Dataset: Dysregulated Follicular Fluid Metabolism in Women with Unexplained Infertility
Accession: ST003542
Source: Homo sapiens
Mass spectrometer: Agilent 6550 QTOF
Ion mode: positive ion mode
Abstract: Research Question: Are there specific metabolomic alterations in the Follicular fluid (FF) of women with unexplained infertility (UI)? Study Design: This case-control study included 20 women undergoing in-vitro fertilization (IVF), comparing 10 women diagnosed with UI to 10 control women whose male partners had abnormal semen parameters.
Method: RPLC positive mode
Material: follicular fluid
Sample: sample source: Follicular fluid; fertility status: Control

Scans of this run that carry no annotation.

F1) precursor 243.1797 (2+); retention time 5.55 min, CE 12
Mz = [102.090, 103.094, 123.115, 124.119, 128.105, 184.168, 243.179, 302.193, 303.194, 424.297]
y = [100, 7, 34, 2, 3, 4, 37, 37, 5, 8]

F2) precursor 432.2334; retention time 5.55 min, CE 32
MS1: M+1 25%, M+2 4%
Mz = [105.068, 105.089, 106.072, 111.043, 117.053, 119.085, 121.063, 129.050, 147.064, 174.039]
y = [100, 2, 10, 7, 3, 2, 40, 1, 3, 1]

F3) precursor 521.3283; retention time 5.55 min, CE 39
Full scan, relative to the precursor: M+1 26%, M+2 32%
Mz = [102.090, 103.093, 123.114, 128.105, 184.167, 302.190, 485.318, 485.350, 486.353]
y = [100, 3, 7, 4, 2, 10, 2, 18, 3]

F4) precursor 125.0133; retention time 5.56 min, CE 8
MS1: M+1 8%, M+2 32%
Mz = [109.060, 125.013]
y = [1, 100]

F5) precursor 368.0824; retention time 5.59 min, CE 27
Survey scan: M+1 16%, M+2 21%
Mz = [105.068, 122.058, 123.062, 137.043, 138.052, 152.068, 153.073, 184.039, 185.048, 335.100]
y = [8, 100, 10, 13, 19, 83, 13, 70, 20, 7]

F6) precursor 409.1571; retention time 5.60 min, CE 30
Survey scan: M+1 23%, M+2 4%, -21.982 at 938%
Mz = [149.056, 171.076, 175.055, 177.084, 278.177, 334.094, 362.222, 390.223, 407.195, 409.156]
y = [9, 16, 48, 13, 8, 12, 14, 8, 10, 100]

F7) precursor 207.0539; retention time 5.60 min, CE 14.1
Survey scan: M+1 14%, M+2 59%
Mz = [125.013, 127.009, 129.068, 141.007, 153.067, 154.074, 163.027, 165.007, 179.061, 207.054]
y = [100, 8, 9, 12, 12, 11, 10, 14, 23, 45]

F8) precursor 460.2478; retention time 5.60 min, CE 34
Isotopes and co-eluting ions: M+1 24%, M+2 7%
Mz = [102.090, 105.068, 115.036, 123.115, 124.989, 128.104, 159.062, 189.074, 216.121, 246.129]
y = [100, 16, 15, 25, 10, 10, 29, 12, 15, 19]

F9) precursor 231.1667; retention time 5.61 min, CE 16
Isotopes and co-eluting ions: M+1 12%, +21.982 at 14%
Mz = [100.073, 102.089, 103.011, 105.032, 128.044, 130.084, 167.068, 167.104, 173.056, 231.165]
y = [13, 30, 8, 13, 10, 100, 7, 6, 6, 7]

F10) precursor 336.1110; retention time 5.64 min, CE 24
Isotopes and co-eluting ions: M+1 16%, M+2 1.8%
Mz = [198.057, 269.111, 274.072, 278.068, 292.084, 303.075, 306.063, 320.079, 321.087, 336.111]
y = [11, 6, 6, 4, 6, 17, 5, 5, 13, 100]

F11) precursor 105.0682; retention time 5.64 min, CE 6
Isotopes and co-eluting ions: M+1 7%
Mz = [103.051, 105.068]
y = [12, 100]

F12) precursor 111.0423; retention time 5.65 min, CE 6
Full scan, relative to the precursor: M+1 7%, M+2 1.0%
Mz = [110.005, 110.059, 111.042, 111.078]
y = [4, 3, 100, 5]

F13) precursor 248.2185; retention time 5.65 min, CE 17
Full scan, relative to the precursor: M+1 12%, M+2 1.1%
Mz = [102.089, 106.085, 107.087, 116.068, 123.114, 132.970, 159.087, 188.067, 248.218]
y = [3, 100, 1, 1, 2, 3, 1, 3, 2]

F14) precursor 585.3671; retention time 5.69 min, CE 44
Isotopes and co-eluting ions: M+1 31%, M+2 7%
Mz = [102.090, 123.114, 124.116, 128.114, 140.141, 145.046, 162.069, 202.103, 284.181, 402.207]
y = [100, 18, 2, 8, 3, 4, 3, 37, 6, 3]

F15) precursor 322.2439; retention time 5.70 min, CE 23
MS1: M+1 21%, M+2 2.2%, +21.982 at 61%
Mz = [105.032, 106.062, 113.105, 114.089, 115.094, 179.083, 209.162, 226.187, 227.190, 322.243]
y = [5, 6, 42, 88, 9, 61, 100, 35, 5, 50]

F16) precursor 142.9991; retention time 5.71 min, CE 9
Mz = [100.077, 104.056, 111.041, 112.009, 113.056, 115.091, 126.034, 127.020, 128.058, 129.066]
y = [23, 27, 55, 29, 26, 56, 51, 27, 100, 49]

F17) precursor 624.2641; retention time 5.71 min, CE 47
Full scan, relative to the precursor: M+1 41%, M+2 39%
Mz = [102.090, 103.092, 123.114, 125.014, 166.155, 179.059, 207.054, 220.085, 238.095, 284.180]
y = [100, 14, 36, 68, 16, 47, 58, 27, 48, 10]

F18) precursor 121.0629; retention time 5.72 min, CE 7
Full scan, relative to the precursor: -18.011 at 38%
Mz = [102.954, 103.953, 116.038, 121.063]
y = [2, 11, 3, 100]

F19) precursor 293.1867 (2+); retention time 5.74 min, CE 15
Mz = [102.090, 105.031, 123.114, 145.046, 193.135, 193.638, 202.105, 293.186, 302.191, 402.207]
y = [100, 12, 62, 19, 41, 8, 57, 28, 17, 7]

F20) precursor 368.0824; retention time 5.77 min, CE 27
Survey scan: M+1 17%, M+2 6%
Mz = [122.058, 137.041, 138.051, 152.068, 153.071, 184.039, 185.050, 320.080, 366.065, 368.084]
y = [100, 3, 12, 95, 7, 55, 8, 6, 6, 4]

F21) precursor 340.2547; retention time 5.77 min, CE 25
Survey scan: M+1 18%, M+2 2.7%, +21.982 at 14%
Mz = [113.105, 114.089, 115.073, 209.161, 210.165, 226.186, 227.171, 228.156, 322.244, 340.253]
y = [28, 95, 8, 100, 12, 8, 29, 10, 59, 65]

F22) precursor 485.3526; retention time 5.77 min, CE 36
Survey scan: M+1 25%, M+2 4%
Mz = [102.090, 103.093, 123.114, 128.105, 184.165, 202.104, 302.191, 303.193, 386.267, 485.349]
y = [100, 6, 24, 11, 21, 4, 4, 4, 3, 7]

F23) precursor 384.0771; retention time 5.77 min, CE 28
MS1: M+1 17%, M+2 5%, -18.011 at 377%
Mz = [107.070, 136.038, 138.052, 153.075, 168.063, 200.034, 209.160, 215.006, 227.172, 322.246]
y = [11, 5, 100, 8, 5, 21, 7, 4, 4, 10]

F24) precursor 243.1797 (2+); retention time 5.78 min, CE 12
Mz = [102.090, 123.114, 127.021, 164.609, 193.135, 193.638, 202.103, 243.179, 302.190, 345.233]
y = [100, 31, 11, 7, 25, 6, 12, 52, 21, 8]

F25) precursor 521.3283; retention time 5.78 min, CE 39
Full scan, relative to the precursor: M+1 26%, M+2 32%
Mz = [102.090, 103.093, 123.114, 128.105, 184.167, 202.104, 302.192, 385.262, 485.353, 486.355]
y = [100, 7, 10, 8, 22, 4, 6, 3, 20, 4]

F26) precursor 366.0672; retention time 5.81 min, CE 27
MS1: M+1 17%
Mz = [122.058, 138.052, 152.067, 184.039, 284.041, 293.069, 318.062, 334.039, 336.019, 366.066]
y = [53, 6, 40, 14, 4, 8, 4, 6, 5, 100]

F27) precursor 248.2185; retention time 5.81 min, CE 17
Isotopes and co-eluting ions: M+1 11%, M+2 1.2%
Mz = [106.084, 107.087, 130.061, 132.077, 133.099, 146.058, 159.092, 174.144, 219.131]
y = [100, 8, 2, 2, 1, 2, 1, 2, 1]

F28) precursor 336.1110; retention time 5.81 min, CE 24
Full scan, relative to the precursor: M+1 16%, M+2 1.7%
Mz = [122.052, 124.108, 198.057, 274.074, 278.068, 292.083, 303.076, 306.062, 321.087, 336.110]
y = [10, 7, 11, 14, 10, 6, 25, 8, 18, 100]

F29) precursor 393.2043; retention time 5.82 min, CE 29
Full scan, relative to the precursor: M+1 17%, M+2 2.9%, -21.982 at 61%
Mz = [142.067, 175.002, 177.084, 178.086, 193.164, 208.897, 216.178, 221.113, 289.099, 393.204]
y = [1, 1, 3, 2, 1, 1, 1, 1, 1, 100]

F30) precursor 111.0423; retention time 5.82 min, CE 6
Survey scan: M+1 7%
Mz = [110.059, 110.974, 111.042, 111.078]
y = [4, 2, 100, 9]

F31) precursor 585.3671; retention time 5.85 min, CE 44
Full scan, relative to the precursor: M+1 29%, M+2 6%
Mz = [102.090, 103.091, 123.114, 145.046, 166.159, 184.167, 202.104, 228.120, 245.147, 402.201]
y = [100, 6, 27, 8, 4, 8, 38, 4, 5, 5]

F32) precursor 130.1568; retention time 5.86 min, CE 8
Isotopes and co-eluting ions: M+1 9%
Mz = [103.051, 112.964, 128.058, 130.157]
y = [1, 1, 1, 100]

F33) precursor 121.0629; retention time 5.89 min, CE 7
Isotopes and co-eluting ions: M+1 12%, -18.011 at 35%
Mz = [102.944, 103.051, 105.032, 105.069, 106.063, 108.073, 121.063]
y = [8, 9, 6, 4, 22, 8, 100]

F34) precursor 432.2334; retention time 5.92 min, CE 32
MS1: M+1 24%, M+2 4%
Mz = [101.058, 103.035, 105.068, 106.075, 111.040, 121.062, 122.066, 123.113, 129.053, 216.120]
y = [3, 5, 100, 4, 6, 30, 4, 7, 5, 15]

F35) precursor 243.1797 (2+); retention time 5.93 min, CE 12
Mz = [102.089, 123.115, 128.104, 164.604, 193.135, 193.634, 202.104, 243.180, 302.192, 345.232]
y = [100, 75, 12, 15, 36, 15, 28, 52, 31, 18]

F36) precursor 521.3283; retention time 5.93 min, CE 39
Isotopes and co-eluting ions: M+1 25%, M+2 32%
Mz = [102.090, 103.094, 123.113, 128.105, 166.083, 184.166, 202.106, 302.190, 485.353, 486.354]
y = [100, 6, 5, 7, 4, 28, 8, 10, 18, 4]

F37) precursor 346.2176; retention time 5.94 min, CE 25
Mz = [102.089, 105.068, 123.078, 123.114, 135.076, 163.071, 166.074, 177.086, 201.044, 207.114]
y = [100, 18, 26, 31, 24, 21, 20, 22, 38, 39]

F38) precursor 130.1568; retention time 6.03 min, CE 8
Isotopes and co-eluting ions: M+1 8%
Mz = [130.060, 130.157]
y = [1, 100]

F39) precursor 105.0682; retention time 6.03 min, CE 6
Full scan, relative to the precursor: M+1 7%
Mz = [103.052, 105.068]
y = [8, 100]

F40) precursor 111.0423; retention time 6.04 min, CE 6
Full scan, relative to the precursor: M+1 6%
Mz = [110.060, 111.042, 111.079]
y = [1, 100, 9]

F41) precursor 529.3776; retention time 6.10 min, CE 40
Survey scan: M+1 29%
Mz = [102.090, 103.092, 123.115, 128.105, 144.099, 146.114, 184.165, 246.132, 302.189, 529.380]
y = [100, 2, 9, 7, 5, 26, 3, 4, 2, 4]

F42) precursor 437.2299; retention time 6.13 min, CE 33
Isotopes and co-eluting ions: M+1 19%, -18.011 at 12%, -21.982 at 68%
Mz = [110.066, 113.052, 122.065, 159.110, 171.097, 189.037, 336.153, 435.220, 435.246, 437.229]
y = [1, 2, 2, 2, 1, 1, 1, 3, 3, 100]

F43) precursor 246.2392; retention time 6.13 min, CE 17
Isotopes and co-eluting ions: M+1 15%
Mz = [102.089, 106.084, 143.081, 159.089, 182.068, 188.066, 228.227, 229.226, 243.026, 246.238]
y = [5, 19, 1, 1, 2, 6, 13, 1, 2, 100]

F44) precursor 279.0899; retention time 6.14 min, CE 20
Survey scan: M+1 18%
Mz = [119.048, 123.113, 145.098, 147.076, 171.121, 173.047, 201.043, 202.046, 216.117, 279.088]
y = [4, 4, 2, 2, 5, 4, 79, 9, 3, 100]

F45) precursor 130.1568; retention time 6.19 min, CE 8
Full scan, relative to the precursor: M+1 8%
Mz = [103.049, 112.048, 112.968, 116.061, 130.156]
y = [1, 3, 2, 2, 100]

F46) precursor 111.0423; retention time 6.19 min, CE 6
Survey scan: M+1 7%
Mz = [111.042, 111.078]
y = [100, 4]

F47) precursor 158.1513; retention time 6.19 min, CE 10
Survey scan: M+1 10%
Mz = [100.929, 101.058, 102.090, 103.092, 110.093, 114.983, 128.058, 130.064, 142.073, 158.151]
y = [1, 2, 36, 1, 1, 2, 2, 1, 1, 100]

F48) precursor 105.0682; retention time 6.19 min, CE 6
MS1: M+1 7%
Mz = [103.054, 105.068]
y = [8, 100]

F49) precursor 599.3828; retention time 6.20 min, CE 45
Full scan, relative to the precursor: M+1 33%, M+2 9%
Mz = [102.090, 123.114, 128.105, 159.061, 166.154, 184.167, 202.106, 216.120, 324.212, 385.263]
y = [100, 24, 4, 2, 2, 2, 6, 11, 3, 4]

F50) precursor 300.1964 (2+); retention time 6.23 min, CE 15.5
Mz = [102.090, 115.037, 123.115, 159.063, 193.137, 202.103, 216.119, 300.194, 302.191, 416.220]
y = [100, 10, 68, 12, 23, 23, 30, 32, 26, 13]

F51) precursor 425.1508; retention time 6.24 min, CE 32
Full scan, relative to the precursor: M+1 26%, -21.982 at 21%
Mz = [102.089, 119.047, 123.114, 165.069, 168.135, 175.083, 177.089, 195.114, 236.119, 269.150]
y = [47, 33, 46, 29, 22, 100, 21, 40, 18, 39]

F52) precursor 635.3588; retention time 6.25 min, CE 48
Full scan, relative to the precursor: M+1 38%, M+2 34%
Mz = [102.090, 115.036, 123.114, 128.105, 159.062, 184.166, 202.105, 216.118, 324.213, 385.263]
y = [100, 4, 19, 13, 6, 5, 6, 21, 5, 6]

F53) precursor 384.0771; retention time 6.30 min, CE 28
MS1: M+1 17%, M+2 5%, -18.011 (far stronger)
Mz = [102.089, 103.092, 107.071, 119.048, 123.115, 138.052, 139.055, 153.076, 200.034, 202.103]
y = [32, 6, 13, 5, 7, 100, 5, 7, 21, 5]

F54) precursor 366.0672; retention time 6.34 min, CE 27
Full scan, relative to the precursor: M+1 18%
Mz = [122.058, 138.052, 152.068, 229.020, 293.068, 318.062, 322.037, 334.037, 351.042, 366.067]
y = [30, 6, 25, 4, 9, 7, 4, 4, 5, 100]

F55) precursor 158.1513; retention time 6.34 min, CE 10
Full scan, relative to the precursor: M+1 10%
Mz = [102.089, 117.956, 119.082, 124.983, 129.065, 142.075, 158.151]
y = [28, 1, 2, 1, 2, 2, 100]

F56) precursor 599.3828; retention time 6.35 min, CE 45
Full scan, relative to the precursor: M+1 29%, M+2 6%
Mz = [102.090, 115.036, 123.114, 124.116, 128.104, 159.065, 184.167, 202.103, 216.121, 245.143]
y = [100, 4, 24, 3, 7, 8, 16, 7, 21, 3]

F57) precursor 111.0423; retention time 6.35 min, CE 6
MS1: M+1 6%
Mz = [108.081, 111.042]
y = [1, 100]

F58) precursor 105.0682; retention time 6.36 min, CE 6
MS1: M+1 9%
Mz = [102.041, 103.051, 105.068]
y = [3, 10, 100]

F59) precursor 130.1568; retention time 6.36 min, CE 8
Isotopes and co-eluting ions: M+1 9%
Mz = [103.953, 105.063, 112.965, 130.157]
y = [4, 3, 14, 100]

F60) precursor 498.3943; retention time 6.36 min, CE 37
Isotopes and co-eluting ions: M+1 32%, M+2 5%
Mz = [113.106, 114.089, 209.161, 226.189, 227.171, 228.153, 322.242, 323.245, 435.325, 453.334]
y = [35, 100, 84, 39, 46, 34, 81, 19, 66, 58]

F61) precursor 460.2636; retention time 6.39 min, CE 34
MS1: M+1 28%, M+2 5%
Mz = [103.035, 107.084, 111.042, 119.084, 120.085, 129.050, 133.068, 133.082, 135.079, 136.080]
y = [2, 20, 10, 100, 10, 7, 3, 4, 40, 2]

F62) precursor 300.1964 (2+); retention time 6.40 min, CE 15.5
Mz = [102.090, 123.115, 159.063, 193.135, 202.103, 216.119, 250.150, 300.195, 302.193, 416.224]
y = [100, 34, 19, 19, 18, 48, 9, 29, 20, 9]

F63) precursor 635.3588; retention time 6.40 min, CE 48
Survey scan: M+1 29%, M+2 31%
Mz = [102.090, 123.115, 128.103, 133.046, 159.062, 184.168, 202.103, 216.119, 242.131, 416.227]
y = [100, 17, 6, 4, 14, 7, 9, 39, 4, 5]

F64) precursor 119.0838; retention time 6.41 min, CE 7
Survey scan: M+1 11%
Mz = [103.054, 104.061, 117.069, 119.084]
y = [2, 6, 2, 100]

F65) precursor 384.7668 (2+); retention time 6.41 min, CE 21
Mz = [102.090, 107.071, 123.114, 128.106, 138.052, 153.076, 168.062, 200.034, 202.103, 585.363]
y = [98, 17, 16, 7, 100, 31, 10, 61, 21, 8]

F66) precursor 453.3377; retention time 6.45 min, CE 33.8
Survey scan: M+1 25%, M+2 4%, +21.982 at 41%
Mz = [113.104, 114.089, 209.162, 210.163, 226.188, 228.156, 322.244, 323.248, 435.326, 453.339]
y = [28, 100, 75, 21, 25, 18, 25, 12, 21, 16]

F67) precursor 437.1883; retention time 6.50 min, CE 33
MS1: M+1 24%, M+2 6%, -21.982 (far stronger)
Mz = [102.090, 105.060, 121.098, 144.087, 146.061, 151.036, 298.167, 303.118, 435.265, 437.186]
y = [10, 12, 12, 12, 10, 10, 10, 14, 13, 100]

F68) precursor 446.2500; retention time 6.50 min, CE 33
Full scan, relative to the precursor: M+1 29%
Mz = [107.083, 109.099, 111.041, 119.083, 120.087, 129.054, 133.062, 135.077, 175.013, 195.137]
y = [28, 12, 10, 100, 10, 14, 7, 41, 6, 7]

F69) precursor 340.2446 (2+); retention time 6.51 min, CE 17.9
Mz = [111.078, 121.099, 123.079, 137.131, 149.056, 161.128, 179.139, 231.207, 281.169, 340.245]
y = [15, 13, 16, 19, 13, 16, 17, 10, 11, 100]

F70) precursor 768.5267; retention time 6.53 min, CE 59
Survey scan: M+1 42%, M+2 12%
Mz = [102.090, 102.997, 123.114, 128.105, 138.051, 166.155, 184.167, 202.104, 385.258, 437.188]
y = [100, 5, 15, 11, 8, 9, 14, 17, 8, 5]

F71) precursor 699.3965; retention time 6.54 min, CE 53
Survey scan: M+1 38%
Mz = [102.090, 115.037, 123.114, 145.046, 159.064, 202.105, 216.119, 284.181, 285.175, 428.313]
y = [55, 25, 57, 44, 25, 84, 100, 19, 20, 13]

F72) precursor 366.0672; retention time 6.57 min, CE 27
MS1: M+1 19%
Mz = [122.058, 138.052, 152.068, 216.015, 229.020, 293.068, 318.067, 334.039, 336.018, 366.067]
y = [38, 4, 44, 6, 7, 11, 9, 4, 4, 100]

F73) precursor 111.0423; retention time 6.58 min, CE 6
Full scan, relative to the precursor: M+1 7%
Mz = [110.059, 110.977, 111.042, 111.078]
y = [3, 2, 100, 9]

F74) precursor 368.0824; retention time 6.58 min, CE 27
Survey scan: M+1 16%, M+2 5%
Mz = [122.058, 123.060, 137.043, 138.052, 152.068, 153.074, 184.039, 185.049, 319.066, 366.065]
y = [100, 6, 8, 5, 90, 11, 44, 13, 12, 18]

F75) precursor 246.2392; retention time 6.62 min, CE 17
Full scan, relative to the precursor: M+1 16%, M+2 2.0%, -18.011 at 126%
Mz = [102.090, 105.032, 106.084, 113.973, 130.063, 157.098, 159.089, 188.067, 228.227, 246.239]
y = [2, 3, 30, 2, 3, 3, 6, 6, 6, 100]

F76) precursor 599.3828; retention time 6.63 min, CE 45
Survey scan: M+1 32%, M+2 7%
Mz = [102.089, 115.035, 123.114, 128.106, 144.062, 159.062, 184.164, 202.103, 216.118, 217.125]
y = [100, 12, 42, 17, 10, 42, 16, 38, 59, 9]

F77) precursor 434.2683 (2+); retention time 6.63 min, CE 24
Mz = [105.068, 107.084, 111.042, 119.084, 120.087, 129.052, 135.078, 136.082, 147.063, 331.125]
y = [5, 8, 3, 100, 8, 6, 41, 5, 3, 4]

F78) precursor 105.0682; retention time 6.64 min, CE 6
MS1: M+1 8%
Mz = [103.054, 105.069]
y = [8, 100]

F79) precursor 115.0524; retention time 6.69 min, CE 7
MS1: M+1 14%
Mz = [104.061, 112.965, 115.052]
y = [1, 2, 100]

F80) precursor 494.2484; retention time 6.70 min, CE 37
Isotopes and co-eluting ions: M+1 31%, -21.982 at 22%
Mz = [107.023, 107.084, 119.084, 135.078, 136.078, 185.077, 192.100, 195.111, 228.228, 437.187]
y = [7, 12, 100, 40, 8, 7, 7, 7, 8, 44]

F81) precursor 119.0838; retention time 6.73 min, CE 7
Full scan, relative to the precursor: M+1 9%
Mz = [101.016, 103.051, 104.060, 117.068, 119.083]
y = [2, 1, 1, 2, 100]

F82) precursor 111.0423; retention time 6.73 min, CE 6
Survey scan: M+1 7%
Mz = [109.060, 111.042]
y = [1, 100]

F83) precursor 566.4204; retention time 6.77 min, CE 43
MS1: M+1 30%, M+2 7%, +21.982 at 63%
Mz = [113.105, 114.089, 202.103, 209.162, 226.189, 227.171, 228.156, 322.246, 548.407, 566.419]
y = [17, 100, 11, 50, 19, 14, 14, 26, 9, 23]

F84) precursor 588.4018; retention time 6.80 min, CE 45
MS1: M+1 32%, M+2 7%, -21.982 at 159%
Mz = [119.082, 129.052, 133.082, 147.111, 172.109, 172.210, 281.119, 570.397, 586.296, 588.402]
y = [1, 2, 1, 1, 1, 1, 1, 1, 1, 100]

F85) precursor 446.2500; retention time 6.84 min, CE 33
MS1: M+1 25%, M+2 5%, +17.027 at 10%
Mz = [103.035, 105.031, 107.084, 111.043, 119.083, 120.087, 133.063, 135.078, 136.081, 444.308]
y = [4, 5, 20, 7, 100, 12, 7, 42, 4, 4]

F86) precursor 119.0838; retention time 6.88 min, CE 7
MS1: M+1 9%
Mz = [103.052, 104.059, 105.065, 117.066, 119.083]
y = [2, 4, 3, 4, 100]

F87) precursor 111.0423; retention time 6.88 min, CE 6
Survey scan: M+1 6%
Mz = [111.042, 111.078]
y = [100, 7]

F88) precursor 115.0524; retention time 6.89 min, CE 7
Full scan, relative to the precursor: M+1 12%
Mz = [114.044, 114.089, 115.013, 115.052]
y = [1, 1, 1, 100]

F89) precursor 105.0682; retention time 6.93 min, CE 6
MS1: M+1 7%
Mz = [103.052, 105.068]
y = [8, 100]

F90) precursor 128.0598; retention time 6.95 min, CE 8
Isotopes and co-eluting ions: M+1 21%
Mz = [102.044, 109.000, 112.096, 125.034, 128.060]
y = [3, 1, 1, 1, 100]

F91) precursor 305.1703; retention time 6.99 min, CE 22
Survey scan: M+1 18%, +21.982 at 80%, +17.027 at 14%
Mz = [105.068, 129.066, 143.083, 157.098, 171.113, 185.130, 199.107, 213.124, 227.101, 241.118]
y = [18, 17, 38, 100, 12, 34, 15, 41, 10, 11]

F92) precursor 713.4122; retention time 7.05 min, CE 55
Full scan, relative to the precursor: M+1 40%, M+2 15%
Mz = [102.088, 105.088, 106.046, 115.038, 123.114, 124.991, 126.052, 159.062, 216.119, 298.194]
y = [30, 9, 8, 19, 21, 7, 7, 53, 100, 17]

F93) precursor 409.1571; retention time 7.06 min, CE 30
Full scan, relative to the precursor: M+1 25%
Mz = [102.090, 105.032, 108.087, 123.079, 133.096, 135.076, 169.083, 173.057, 177.124, 223.073]
y = [34, 100, 30, 22, 32, 23, 23, 30, 23, 35]

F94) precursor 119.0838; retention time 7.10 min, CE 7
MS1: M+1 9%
Mz = [101.020, 103.053, 104.060, 117.068, 119.083]
y = [2, 5, 4, 2, 100]

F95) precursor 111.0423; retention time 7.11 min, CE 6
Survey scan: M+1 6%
Mz = [110.060, 111.042, 111.078, 111.356]
y = [4, 100, 3, 1]

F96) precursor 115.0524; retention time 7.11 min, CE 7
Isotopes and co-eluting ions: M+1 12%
Mz = [114.066, 115.052, 115.093]
y = [2, 100, 1]

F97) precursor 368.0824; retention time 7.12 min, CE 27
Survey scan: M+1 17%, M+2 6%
Mz = [105.069, 122.058, 123.064, 137.043, 138.051, 147.112, 152.068, 184.039, 185.048, 368.081]
y = [8, 100, 9, 7, 19, 13, 66, 58, 11, 10]

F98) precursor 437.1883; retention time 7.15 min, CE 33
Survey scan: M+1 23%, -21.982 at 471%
Mz = [137.054, 159.036, 200.063, 220.138, 233.160, 248.941, 281.025, 357.179, 419.173, 437.187]
y = [6, 6, 8, 6, 8, 6, 11, 9, 7, 100]

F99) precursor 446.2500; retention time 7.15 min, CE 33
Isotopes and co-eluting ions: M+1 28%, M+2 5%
Mz = [107.082, 109.064, 111.040, 119.083, 120.087, 133.060, 135.079, 136.081, 189.086, 240.101]
y = [23, 5, 6, 100, 10, 5, 35, 6, 4, 5]

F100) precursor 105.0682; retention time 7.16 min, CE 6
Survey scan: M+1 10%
Mz = [103.053, 105.068]
y = [7, 100]

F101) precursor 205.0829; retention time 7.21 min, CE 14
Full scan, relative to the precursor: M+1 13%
Mz = [105.070, 111.076, 121.026, 146.057, 149.021, 150.026, 150.038, 163.147, 171.085, 192.089]
y = [5, 6, 19, 8, 100, 5, 7, 5, 5, 6]

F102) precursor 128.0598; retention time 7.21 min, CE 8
Mz = [102.045, 111.042, 128.060]
y = [7, 2, 100]

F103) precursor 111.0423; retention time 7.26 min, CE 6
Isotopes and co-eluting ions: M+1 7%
Mz = [111.042, 111.076]
y = [100, 1]

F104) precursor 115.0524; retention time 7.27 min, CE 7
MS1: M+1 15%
Mz = [114.053, 115.002, 115.052, 115.095]
y = [1, 1, 100, 1]

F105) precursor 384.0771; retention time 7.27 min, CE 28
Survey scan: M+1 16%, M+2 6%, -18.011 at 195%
Mz = [107.071, 119.048, 119.082, 138.053, 139.057, 152.067, 153.076, 200.035, 286.174, 382.290]
y = [14, 12, 3, 100, 4, 3, 4, 28, 3, 3]

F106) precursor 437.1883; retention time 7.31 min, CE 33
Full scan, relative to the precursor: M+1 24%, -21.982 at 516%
Mz = [132.971, 157.040, 170.111, 171.120, 188.139, 202.103, 234.152, 303.114, 378.159, 437.184]
y = [12, 11, 14, 11, 9, 9, 20, 9, 9, 100]

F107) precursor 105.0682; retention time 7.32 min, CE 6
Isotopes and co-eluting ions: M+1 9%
Mz = [103.052, 105.068]
y = [3, 100]

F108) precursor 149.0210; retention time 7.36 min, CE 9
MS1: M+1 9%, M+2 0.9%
Mz = [105.014, 108.087, 109.060, 121.027, 121.097, 123.113, 132.099, 136.082, 149.021]
y = [3, 1, 1, 11, 2, 1, 1, 2, 100]

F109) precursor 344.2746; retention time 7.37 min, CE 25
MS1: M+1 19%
Mz = [105.032, 109.062, 144.100, 173.059, 174.059, 179.079, 183.171, 209.129, 240.229, 344.279]
y = [89, 24, 39, 31, 44, 32, 45, 34, 100, 38]

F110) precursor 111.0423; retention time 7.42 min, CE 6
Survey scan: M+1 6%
Mz = [110.053, 111.042, 111.080, 111.095]
y = [1, 100, 4, 1]

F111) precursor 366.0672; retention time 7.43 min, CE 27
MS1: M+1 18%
Mz = [122.059, 138.052, 152.068, 184.042, 229.019, 275.057, 293.069, 318.062, 335.045, 366.066]
y = [36, 6, 33, 7, 5, 4, 7, 8, 6, 100]

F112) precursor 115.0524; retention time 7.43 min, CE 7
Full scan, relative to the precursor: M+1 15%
Mz = [113.034, 115.052]
y = [3, 100]

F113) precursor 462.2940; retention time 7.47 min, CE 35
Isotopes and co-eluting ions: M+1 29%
Mz = [107.084, 111.042, 119.084, 120.087, 129.052, 135.078, 136.081, 198.125, 210.124, 462.294]
y = [18, 3, 100, 12, 5, 29, 3, 3, 2, 6]

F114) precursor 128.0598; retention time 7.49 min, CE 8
Mz = [102.047, 111.040, 112.081, 112.994, 115.050, 128.060]
y = [2, 1, 1, 1, 1, 100]

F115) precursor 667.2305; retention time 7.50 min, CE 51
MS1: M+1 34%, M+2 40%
Mz = [102.051, 146.061, 174.086, 195.062, 236.122, 310.126, 355.122, 365.178, 397.201, 593.239]
y = [13, 11, 52, 100, 18, 12, 11, 35, 15, 11]

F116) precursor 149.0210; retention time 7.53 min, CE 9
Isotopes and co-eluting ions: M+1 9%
Mz = [104.056, 107.083, 112.966, 121.027, 121.082, 149.021]
y = [1, 2, 1, 15, 1, 100]

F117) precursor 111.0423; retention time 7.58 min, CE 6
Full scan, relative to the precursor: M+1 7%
Mz = [110.004, 111.042, 111.082]
y = [1, 100, 4]

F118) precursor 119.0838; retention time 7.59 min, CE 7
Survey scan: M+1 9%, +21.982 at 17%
Mz = [104.060, 116.055, 117.066, 119.083]
y = [2, 2, 7, 100]
